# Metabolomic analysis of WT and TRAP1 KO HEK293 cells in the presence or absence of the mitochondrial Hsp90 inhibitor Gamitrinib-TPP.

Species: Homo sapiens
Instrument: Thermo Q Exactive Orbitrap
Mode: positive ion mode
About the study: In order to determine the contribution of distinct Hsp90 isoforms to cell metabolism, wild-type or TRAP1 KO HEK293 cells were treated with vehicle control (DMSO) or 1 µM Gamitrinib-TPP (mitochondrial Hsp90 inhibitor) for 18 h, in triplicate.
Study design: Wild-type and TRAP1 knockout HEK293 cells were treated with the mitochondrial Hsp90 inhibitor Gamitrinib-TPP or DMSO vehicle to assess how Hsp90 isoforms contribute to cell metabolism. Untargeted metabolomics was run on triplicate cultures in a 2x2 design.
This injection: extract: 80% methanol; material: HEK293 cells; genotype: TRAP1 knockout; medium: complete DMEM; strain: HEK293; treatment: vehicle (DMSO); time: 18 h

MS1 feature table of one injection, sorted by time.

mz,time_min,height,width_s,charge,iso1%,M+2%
405.989,9.97,2.0e4,19,-,-,-
116.118,9.97,1.9e4,42,-,-,-
100.051,9.97,1.9e4,44,-,-,-
344.101,9.97,1.8e4,9,-,-,-
109.076,9.97,1.7e4,54,-,-,-
225.029,9.97,1.7e4,40,-,-,-
320.065,9.99,1.2e5,29,1,17,-
235.080,9.99,8.8e4,25,-,-,-
306.030,9.99,6.8e4,14,-,-,-
393.297,9.99,6.7e4,31,1,25,-
424.996,9.99,6.1e4,22,-,-,-
79.990,9.99,5.6e4,11,-,-,-
220.557,9.99,5.1e4,9,-,-,-
290.075,9.99,4.8e4,17,-,-,-
520.984,9.99,3.3e4,23,-,-,-
494.078,9.99,3.0e4,15,-,-,-
595.035,9.99,2.6e4,14,-,-,-
202.082,9.99,2.5e4,6,-,-,-
506.988,9.99,2.4e4,18,-,-,-
87.055,9.99,2.4e4,11,-,-,-
172.152,9.99,2.3e4,44,-,-,-
399.080,9.99,2.0e4,13,-,-,-
233.063,10.02,1.3e5,11,-,-,-
72.055,10.02,9.3e4,6,-,-,-
329.008,10.02,8.9e4,27,-,-,-
146.092,10.02,7.1e4,56,-,-,-
275.134,10.02,3.9e4,11,-,-,-
351.068,10.02,2.8e4,13,-,-,-
328.011,10.02,2.4e4,22,-,-,-
239.149,10.02,2.2e4,48,-,-,-
335.094,10.04,1.7e5,15,1,14,-
213.098,10.04,9.6e4,10,-,-,-
142.948,10.04,8.5e4,41,-,-,-
509.072,10.04,7.5e4,12,-,-,-
252.144,10.04,4.7e4,34,-,-,-
145.097,10.04,4.1e4,40,-,-,-
274.274,10.04,3.7e4,7,-,-,-
125.107,10.04,2.9e4,45,-,-,-
164.930,10.06,7.0e4,34,-,-,-
495.075,10.06,5.5e4,16,-,-,-
258.043,10.06,4.5e4,5,-,-,-
115.050,10.06,4.5e4,23,-,-,-
216.033,10.08,9.9e4,10,-,-,-
210.054,10.08,9.1e4,20,-,-,-
212.017,10.08,8.7e4,10,-,-,-
140.068,10.08,8.7e4,8,-,-,-
132.114,10.08,7.6e4,7,-,-,-
233.999,10.08,5.5e4,6,-,-,-
175.119,10.08,5.2e4,23,-,-,-
323.011,10.08,5.0e4,10,-,-,-
155.118,10.08,4.8e4,11,-,-,-
382.089,10.08,1.8e4,7,-,-,-
329.091,10.10,1.3e5,11,-,-,-
192.014,10.10,1.3e5,11,-,-,-
137.071,10.10,6.0e4,17,-,-,-
124.039,10.10,4.8e4,20,-,-,-
103.131,10.10,2.1e4,18,-,-,-
334.121,10.13,2.0e5,15,-,-,-
247.129,10.13,8.4e4,8,-,-,-
525.285,10.15,3.7e4,6,-,-,-
98.060,10.17,7.3e4,8,-,-,-
116.107,10.17,6.0e4,28,-,-,-
433.143,10.17,3.5e4,10,-,-,-
389.179,10.19,2.5e5,12,-,-,-
132.089,10.19,2.2e5,12,-,-,-
132.093,10.19,2.2e5,24,-,-,-
190.130,10.19,1.8e5,13,-,-,-
547.267,10.19,1.8e5,8,-,-,-
438.179,10.19,1.6e5,9,-,-,-
496.216,10.19,1.6e5,7,-,-,-
542.231,10.19,1.5e5,8,-,-,-
343.086,10.19,7.3e4,11,-,-,-
241.227,10.19,6.8e4,11,-,-,-
286.125,10.19,6.6e4,11,-,-,-
675.222,10.19,6.4e4,11,-,-,-
468.141,10.19,3.6e4,15,-,-,-
152.022,10.21,2.3e5,15,-,-,-
72.055,10.21,2.3e5,19,-,-,-
365.146,10.21,1.8e5,7,-,-,-
544.152,10.21,8.9e4,6,-,-,-
171.029,10.21,6.9e4,14,-,-,-
199.180,10.21,3.7e4,7,-,-,-
521.174,10.21,2.8e4,12,-,-,-
335.125,10.21,2.2e4,8,-,-,-
221.019,10.23,1.1e5,11,-,-,-
426.168,10.23,1.0e5,8,-,-,-
128.143,10.23,7.9e4,36,-,-,-
113.071,10.23,6.6e4,23,-,-,-
92.011,10.23,2.3e4,13,-,-,-
522.171,10.25,2.0e5,12,1,31,-
343.164,10.25,1.9e5,18,-,-,-
120.061,10.25,1.5e5,5,-,-,-
168.077,10.25,1.5e5,24,-,-,-
317.080,10.25,9.6e4,11,-,-,-
127.087,10.25,6.1e4,20,-,-,-
298.063,10.25,2.8e4,11,-,-,-
448.149,10.25,2.5e4,8,-,-,-
295.098,10.27,2.5e5,11,-,-,-
87.079,10.29,2.6e5,19,-,-,-
158.165,10.29,2.3e5,138,-,-,-
120.069,10.29,1.6e5,12,-,-,-
108.081,10.29,9.4e4,22,-,-,-
121.062,10.29,7.6e4,15,-,-,-
298.095,10.29,6.8e4,9,-,-,-
436.139,10.29,3.7e4,8,-,-,-
151.048,10.31,1.4e5,11,-,-,-
413.083,10.31,1.3e5,15,-,-,-
142.948,10.31,1.2e5,10,-,-,-
457.133,10.31,9.6e4,9,-,-,-
331.110,10.31,9.2e4,7,-,-,-
309.128,10.31,8.2e4,7,-,-,-
198.097,10.31,8.0e4,35,-,-,-
406.079,10.31,6.1e4,6,-,-,-
402.133,10.31,3.2e4,8,-,-,-
488.177,10.33,2.0e5,8,-,-,-
161.092,10.33,1.5e5,16,-,-,-
287.146,10.33,1.4e5,8,-,-,-
173.030,10.33,1.1e5,9,-,-,-
221.988,10.33,7.2e4,8,-,-,-
593.146,10.33,7.0e4,7,-,-,-
396.128,10.33,6.1e4,7,-,-,-
487.182,10.33,6.0e4,7,-,-,-
126.091,10.33,6.0e4,18,-,-,-
449.060,10.33,3.4e4,7,-,-,-
338.075,10.33,3.4e4,15,-,-,-
532.142,10.33,3.4e4,15,-,-,-
479.116,10.33,2.7e4,7,-,-,-
509.072,10.33,2.1e4,6,-,-,-
407.075,10.35,1.8e5,12,-,-,-
219.026,10.35,1.8e5,12,-,-,-
250.051,10.35,1.6e5,40,-,-,-
130.063,10.35,1.2e5,12,-,-,-
380.151,10.35,9.1e4,7,-,-,-
406.985,10.35,8.5e4,7,-,-,-
352.078,10.35,6.7e4,7,-,-,-
112.076,10.35,6.4e4,5,-,-,-
329.100,10.35,5.6e4,6,-,-,-
216.014,10.35,4.9e4,10,-,-,-
236.073,10.35,2.9e4,7,-,-,-
100.039,10.35,2.4e4,8,-,-,-
335.094,10.37,2.4e5,12,1,11,-
291.021,10.37,2.1e5,8,-,-,-
330.096,10.37,2.0e5,12,-,-,-
193.095,10.37,1.1e5,11,-,-,-
179.056,10.37,1.1e5,8,-,-,-
308.114,10.37,6.9e4,6,-,-,-
299.052,10.37,6.2e4,12,-,-,-
90.058,10.37,6.0e4,5,-,-,-
318.097,10.37,5.7e4,10,-,-,-
446.109,10.37,5.5e4,7,-,-,-
406.132,10.37,4.6e4,7,-,-,-
493.118,10.37,4.5e4,7,-,-,-
323.011,10.37,4.4e4,13,-,-,-
117.102,10.37,4.0e4,6,-,-,-
259.190,10.37,2.6e4,12,-,-,-
75.055,10.37,2.3e4,11,-,-,-
131.082,10.39,2.1e5,19,-,-,-
156.068,10.39,1.9e5,10,-,-,-
262.128,10.39,1.8e5,11,-,-,-
180.003,10.39,1.3e5,15,-,-,-
156.065,10.39,1.2e5,13,-,-,-
341.080,10.39,7.1e4,12,-,-,-
306.030,10.39,6.2e4,13,-,-,-
226.080,10.39,5.8e4,8,-,-,-
70.065,10.39,5.0e4,14,-,-,-
230.045,10.39,4.9e4,13,-,-,-
107.967,10.39,4.8e4,10,-,-,-
142.048,10.39,4.4e4,7,-,-,-
284.135,10.39,4.4e4,11,-,-,-
97.076,10.39,4.2e4,11,-,-,-
358.122,10.39,2.0e4,5,-,-,-
385.003,10.41,1.6e5,12,-,-,-
111.055,10.41,1.6e5,25,-,-,-
350.087,10.41,9.8e4,11,-,-,-
328.105,10.41,7.4e4,12,-,-,-
295.031,10.41,7.4e4,10,-,-,-
124.039,10.41,5.3e4,11,-,-,-
267.032,10.41,4.7e4,5,-,-,-
199.039,10.41,4.6e4,6,-,-,-
90.052,10.41,4.4e4,17,-,-,-
150.091,10.41,4.3e4,15,-,-,-
146.019,10.41,4.3e4,7,-,-,-
384.007,10.41,4.2e4,7,-,-,-
120.072,10.41,4.1e4,8,-,-,-
142.086,10.41,4.1e4,11,-,-,-
147.169,10.41,3.9e4,11,-,-,-
263.061,10.41,3.4e4,7,-,-,-
123.100,10.41,1.7e4,10,-,-,-
320.057,10.41,1.6e4,5,-,-,-
153.991,10.43,2.1e5,10,-,-,-
138.066,10.43,1.5e5,16,-,-,-
82.052,10.43,1.4e5,10,-,-,-
344.089,10.43,1.3e5,13,-,-,-
120.062,10.43,1.0e5,7,-,-,-
172.133,10.43,7.0e4,14,-,-,-
171.087,10.43,6.3e4,13,-,-,-
146.980,10.43,6.1e4,8,-,-,-
93.045,10.43,5.7e4,14,-,-,-
347.037,10.43,4.7e4,6,-,-,-
331.042,10.43,4.5e4,5,-,-,-
76.039,10.43,4.4e4,13,-,-,-
351.069,10.43,3.9e4,8,-,-,-
183.062,10.43,2.5e4,10,-,-,-
311.026,10.45,9.4e4,7,-,-,-
495.076,10.45,9.1e4,12,-,-,-
170.092,10.45,8.9e4,18,-,-,-
140.002,10.45,6.6e4,17,-,-,-
128.953,10.45,5.2e4,10,-,-,-
494.078,10.45,5.1e4,13,-,-,-
137.071,10.45,5.0e4,17,-,-,-
217.129,10.45,4.4e4,11,-,-,-
230.122,10.45,4.0e4,13,-,-,-
169.134,10.45,4.0e4,12,-,-,-
261.121,10.45,3.6e4,10,-,-,-
172.097,10.45,3.6e4,11,-,-,-
111.092,10.45,3.6e4,10,-,-,-
284.993,10.45,3.6e4,5,-,-,-
259.092,10.45,3.4e4,7,-,-,-
280.139,10.45,3.1e4,6,-,-,-
323.110,10.45,3.1e4,12,-,-,-
151.087,10.45,3.0e4,11,-,-,-
198.043,10.45,2.9e4,11,-,-,-
300.987,10.47,1.3e5,9,-,-,-
156.087,10.47,1.1e5,11,-,-,-
162.112,10.47,7.8e4,18,-,-,-
142.123,10.47,6.4e4,18,-,-,-
454.022,10.47,5.8e4,5,-,-,-
172.170,10.47,5.3e4,15,-,-,-
126.074,10.47,4.6e4,12,-,-,-
279.005,10.47,4.2e4,7,-,-,-
200.023,10.47,3.7e4,13,-,-,-
182.081,10.47,3.6e4,11,-,-,-
167.081,10.47,3.3e4,10,-,-,-
272.017,10.47,3.3e4,7,-,-,-
573.052,10.47,2.8e4,12,-,-,-
158.118,10.47,2.3e4,5,-,-,-
150.112,10.47,2.3e4,5,-,-,-
127.050,10.47,2.2e4,10,-,-,-
111.068,10.47,2.2e4,6,-,-,-
274.274,10.47,2.2e4,6,-,-,-
245.080,10.49,2.0e5,12,-,-,-
139.050,10.49,7.7e4,17,-,-,-
171.981,10.49,5.8e4,10,-,-,-
326.082,10.49,4.6e4,6,-,-,-
447.984,10.49,4.6e4,5,-,-,-
140.107,10.49,4.5e4,10,-,-,-
252.144,10.49,3.9e4,11,-,-,-
123.092,10.49,3.8e4,7,-,-,-
311.146,10.49,3.5e4,12,-,-,-
241.227,10.49,3.5e4,16,-,-,-
129.139,10.49,3.0e4,12,-,-,-
160.097,10.49,2.9e4,10,-,-,-
168.123,10.49,2.9e4,6,-,-,-
199.180,10.49,2.9e4,9,-,-,-
316.961,10.49,2.7e4,7,-,-,-
170.989,10.49,2.5e4,5,-,-,-
76.076,10.49,2.3e4,12,-,-,-
155.081,10.49,2.0e4,6,-,-,-
84.044,10.51,1.8e5,7,-,-,-
196.073,10.51,9.5e4,16,-,-,-
112.087,10.51,3.6e4,11,-,-,-
157.097,10.51,2.2e4,7,-,-,-
296.996,10.51,1.8e4,5,-,-,-
195.123,10.53,5.2e4,16,-,-,-
457.971,10.53,4.8e4,7,-,-,-
236.113,10.53,4.4e4,15,-,-,-
451.096,10.53,4.2e4,5,-,-,-
108.056,10.53,4.0e4,12,-,-,-
126.066,10.53,3.8e4,11,-,-,-
237.037,10.53,3.4e4,6,-,-,-
479.952,10.53,2.9e4,6,-,-,-
392.287,10.53,2.6e4,11,-,-,-
377.203,10.53,2.4e4,5,-,-,-
223.058,10.53,2.3e4,12,-,-,-
384.033,10.53,2.3e4,9,-,-,-
507.053,10.55,1.2e5,6,-,-,-
365.203,10.55,7.5e4,12,-,-,-
96.044,10.55,7.3e4,27,-,-,-
189.123,10.55,6.1e4,6,-,-,-
495.110,10.55,5.0e4,7,-,-,-
861.004,10.55,3.7e4,6,-,-,-
207.088,10.55,3.1e4,13,-,-,-
266.109,10.55,2.5e4,19,-,-,-
295.000,10.57,2.5e5,12,-,-,-
219.097,10.57,2.4e5,6,-,-,-
485.071,10.57,2.3e5,6,-,-,-
144.048,10.57,2.3e5,24,-,-,-
382.038,10.57,2.2e5,11,-,-,-
106.086,10.57,2.0e5,20,-,-,-
404.020,10.57,1.7e5,12,-,-,-
188.004,10.57,1.5e5,5,-,-,-
435.989,10.57,1.3e5,8,-,-,-
215.070,10.57,1.3e5,18,-,-,-
127.073,10.57,1.1e5,30,-,-,-
839.021,10.57,1.0e5,6,-,-,-
463.979,10.57,1.0e5,24,-,-,-
198.097,10.57,9.4e4,6,-,-,-
774.078,10.57,9.0e4,6,-,-,-
547.024,10.57,8.7e4,4,-,-,-
610.085,10.57,8.7e4,6,-,-,-
196.064,10.57,8.4e4,13,-,-,-
290.063,10.57,8.4e4,8,-,-,-
588.994,10.57,8.4e4,8,-,-,-
190.107,10.57,7.1e4,12,-,-,-
360.056,10.57,7.0e4,6,-,-,-
131.162,10.57,6.7e4,16,-,-,-
213.142,10.57,6.0e4,23,-,-,-
124.059,10.57,3.0e4,5,-,-,-
105.074,10.57,2.4e4,11,-,-,-
126.017,10.59,2.5e5,13,-,-,-
184.073,10.59,2.2e5,8,-,-,-
163.978,10.59,2.1e5,11,-,-,-
246.097,10.59,2.0e5,7,-,-,-
126.026,10.59,1.8e5,10,-,-,-
308.091,10.59,1.6e5,6,-,-,-
534.039,10.59,1.6e5,5,-,-,-
267.107,10.59,1.5e5,16,-,-,-
670.044,10.59,1.4e5,11,-,-,-
239.139,10.59,1.3e5,7,-,-,-
381.079,10.59,1.0e5,14,-,-,-
194.085,10.59,1.0e5,11,-,-,-
218.102,10.59,1.0e5,8,-,-,-
775.073,10.59,9.5e4,9,-,-,-
108.011,10.59,9.3e4,7,-,-,-
152.071,10.59,7.8e4,14,-,-,-
144.065,10.59,6.9e4,8,-,-,-
518.093,10.59,6.2e4,7,-,-,-
156.138,10.59,6.1e4,4,-,-,-
111.026,10.59,3.9e4,7,-,-,-
618.527,10.59,3.2e4,6,-,-,-
244.191,10.59,3.1e4,8,-,-,-
795.058,10.61,2.5e5,12,1,30,35
501.067,10.61,2.1e5,9,-,-,-
253.032,10.61,1.7e5,7,-,-,-
626.080,10.61,1.5e5,5,-,-,-
178.071,10.61,1.3e5,6,-,-,-
362.101,10.61,1.0e5,8,-,-,-
471.531,10.61,9.5e4,5,-,-,-
605.060,10.61,9.4e4,12,-,-,-
597.544,10.61,8.4e4,4,-,-,-
227.944,10.61,8.4e4,12,-,-,-
586.554,10.61,5.7e4,6,-,-,-
785.077,10.63,2.3e5,11,-,-,-
553.058,10.63,2.2e5,5,-,-,-
787.074,10.63,2.1e5,7,-,-,-
648.062,10.63,1.7e5,8,-,-,-
497.059,10.63,1.5e5,15,-,-,-
376.051,10.63,1.5e5,10,-,-,-
720.018,10.63,1.5e5,7,-,-,-
789.071,10.63,1.4e5,8,-,-,-
150.000,10.63,1.1e5,14,-,-,-
607.536,10.63,9.1e4,7,-,-,-
79.450,10.63,7.7e4,7,-,-,-
781.083,10.65,1.5e5,12,-,-,-
287.043,10.65,1.4e5,7,-,-,-
216.087,10.65,1.2e5,7,-,-,-
450.047,10.65,1.2e5,9,-,-,-
79.228,10.65,1.1e5,15,-,-,-
79.006,10.65,7.5e4,13,-,-,-
79.005,10.65,4.5e4,11,-,-,-
147.049,10.67,2.5e5,19,-,-,-
783.080,10.67,2.4e5,9,-,-,-
554.057,10.67,2.2e5,9,-,-,-
551.061,10.67,1.8e5,7,-,-,-
817.040,10.67,1.6e5,14,-,-,-
85.028,10.67,1.3e5,9,-,-,-
550.062,10.67,1.2e5,13,-,-,-
662.059,10.67,5.7e4,8,-,-,-
658.066,10.67,4.6e4,5,-,-,-
391.053,10.69,2.5e5,13,-,-,-
499.056,10.69,2.4e5,15,-,-,-
130.064,10.69,2.3e5,14,-,-,-
130.032,10.69,2.0e5,11,-,-,-
127.019,10.69,1.5e5,14,-,-,-
272.091,10.69,1.5e5,8,-,-,-
660.063,10.69,1.5e5,8,-,-,-
442.059,10.69,1.4e5,14,-,-,-
567.011,10.69,1.3e5,15,-,-,-
716.025,10.69,7.1e4,28,-,-,-
285.047,10.71,2.1e5,12,-,-,-
816.112,10.71,1.7e5,5,-,-,-
555.055,10.71,1.5e5,8,-,-,-
402.093,10.71,7.2e4,7,-,-,-
208.027,10.71,6.7e4,7,-,-,-
495.062,10.71,5.8e4,11,-,-,-
716.061,10.73,2.5e5,15,-,-,-
393.050,10.73,2.0e5,12,-,-,-
543.174,10.73,1.8e5,6,-,-,-
74.023,10.73,1.8e5,7,-,-,-
198.010,10.73,1.7e5,22,-,-,-
566.083,10.73,1.5e5,7,-,-,-
112.039,10.73,6.8e4,19,-,-,-
75.031,10.75,2.5e5,15,-,-,-
441.997,10.75,2.5e5,8,-,-,-
721.054,10.75,2.3e5,16,-,-,-
565.156,10.75,2.2e5,7,-,-,-
158.081,10.75,1.7e5,5,-,-,-
310.113,10.75,1.5e5,13,-,-,-
79.227,10.75,5.2e4,18,-,-,-
294.073,10.77,2.5e5,6,-,-,-
